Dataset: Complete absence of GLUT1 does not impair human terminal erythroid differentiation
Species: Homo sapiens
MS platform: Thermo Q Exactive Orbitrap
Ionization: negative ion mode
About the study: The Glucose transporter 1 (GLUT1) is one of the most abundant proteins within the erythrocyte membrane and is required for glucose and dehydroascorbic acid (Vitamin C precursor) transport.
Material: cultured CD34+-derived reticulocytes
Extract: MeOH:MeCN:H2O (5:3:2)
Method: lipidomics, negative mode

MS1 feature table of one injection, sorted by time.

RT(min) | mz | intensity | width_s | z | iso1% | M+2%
4.83 | 352.9457 | 1.4e4 | 6 | - | - | -
4.83 | 254.2206 | 1.1e4 | 12 | - | - | -
4.83 | 331.9953 | 9.8e3 | 5 | - | - | -
4.83 | 261.1498 | 9.8e3 | 10 | - | - | -
4.83 | 311.2230 | 8.7e3 | 5 | - | - | -
4.83 | 311.2957 | 8.6e3 | 6 | - | - | -
4.83 | 179.0133 | 2.9e4 | 9 | - | - | -
4.83 | 297.2799 | 9.4e3 | 3 | - | - | -
4.84 | 286.9739 | 1.2e4 | 6 | - | - | -
4.85 | 270.9427 | 1.5e4 | 5 | - | - | -
4.85 | 413.9621 | 8.8e3 | 2 | - | - | -
4.85 | 334.9335 | 8.0e3 | 3 | - | - | -
4.85 | 265.1810 | 1.2e4 | 11 | - | - | -
4.85 | 289.9485 | 9.3e3 | 5 | - | - | -
4.85 | 162.9389 | 8.2e3 | 4 | - | - | -
4.86 | 364.9609 | 1.0e4 | 6 | - | - | -
4.87 | 283.1553 | 7.2e3 | 2 | - | - | -
4.87 | 200.9541 | 7.0e3 | 3 | - | - | -
4.87 | 269.1394 | 6.8e3 | 2 | - | - | -
4.87 | 162.0479 | 6.3e3 | 3 | - | - | -
4.88 | 232.1786 | 8.4e3 | 5 | - | - | -
4.88 | 184.1052 | 7.7e3 | 4 | - | - | -
4.89 | 310.1746 | 8.3e3 | 4 | - | - | -
4.89 | 367.9353 | 9.4e3 | 4 | - | - | -
4.89 | 194.0816 | 8.6e3 | 2 | - | - | -
4.89 | 192.1023 | 7.5e3 | 5 | - | - | -
4.90 | 223.0820 | 6.9e3 | 4 | - | - | -
4.90 | 950.1643 | 6.0e3 | 5 | - | - | -
4.91 | 165.0548 | 6.7e3 | 2 | - | - | -
4.91 | 325.1658 | 7.8e3 | 3 | - | - | -
4.91 | 195.0657 | 7.7e3 | 4 | - | - | -
4.91 | 299.0062 | 7.6e3 | 4 | - | - | -
4.93 | 803.1045 | 6.9e3 | 4 | - | - | -
4.94 | 198.0766 | 6.1e3 | 3 | - | - | -
4.95 | 178.0866 | 7.1e3 | 4 | - | - | -
4.95 | 336.8556 | 6.2e3 | 3 | - | - | -
4.97 | 232.1785 | 7.0e3 | 2 | - | - | -
